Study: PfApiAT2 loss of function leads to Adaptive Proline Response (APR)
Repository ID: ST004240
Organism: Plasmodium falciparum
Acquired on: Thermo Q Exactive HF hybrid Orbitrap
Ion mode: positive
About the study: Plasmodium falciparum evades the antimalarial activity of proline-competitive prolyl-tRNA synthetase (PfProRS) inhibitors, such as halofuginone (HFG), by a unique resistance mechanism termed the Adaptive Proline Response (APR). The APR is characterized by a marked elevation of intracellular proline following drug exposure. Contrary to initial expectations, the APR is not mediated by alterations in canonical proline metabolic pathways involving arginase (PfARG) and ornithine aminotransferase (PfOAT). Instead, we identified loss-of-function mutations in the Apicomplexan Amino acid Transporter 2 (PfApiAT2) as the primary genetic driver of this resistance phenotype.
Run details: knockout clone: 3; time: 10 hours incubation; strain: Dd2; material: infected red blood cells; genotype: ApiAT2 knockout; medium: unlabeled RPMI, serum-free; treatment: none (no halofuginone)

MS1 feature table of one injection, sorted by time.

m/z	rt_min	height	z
316.150	8.18	8.0e5	-
167.022	8.19	5.2e5	-
83.060	8.19	3.7e5	-
186.213	8.19	3.4e5	-
191.040	8.20	1.7e6	1
205.082	8.20	1.5e6	1
207.014	8.20	9.7e5	-
354.169	8.20	2.9e5	-
227.064	8.20	3.8e5	-
187.071	8.21	3.3e5	-
186.215	8.21	2.9e5	-
222.988	8.21	3.1e5	-
127.050	8.21	3.1e5	-
116.065	8.21	1.5e6	-
134.045	8.22	9.6e5	-
116.066	8.22	2.6e6	-
76.076	8.23	2.9e5	-
247.177	8.23	2.8e5	-
328.085	8.24	2.7e5	-
191.982	8.25	3.6e5	-
315.053	8.25	2.6e5	-
336.317	8.25	2.4e5	-
249.108	8.25	2.0e6	1
313.053	8.25	6.7e5	-
164.930	8.25	4.7e5	-
271.090	8.25	4.4e5	-
227.102	8.25	3.2e5	-
365.066	8.25	2.5e5	-
142.948	8.26	1.2e6	-
434.124	8.26	1.2e6	1
412.142	8.26	4.8e5	-
275.097	8.26	4.1e5	-
279.993	8.26	3.5e5	-
583.125	8.26	3.1e5	-
417.038	8.26	2.8e5	-
309.035	8.26	2.5e5	-
154.026	8.26	1.6e6	-
258.011	8.26	3.9e5	-
446.080	8.27	3.2e5	-
236.071	8.28	3.7e5	-
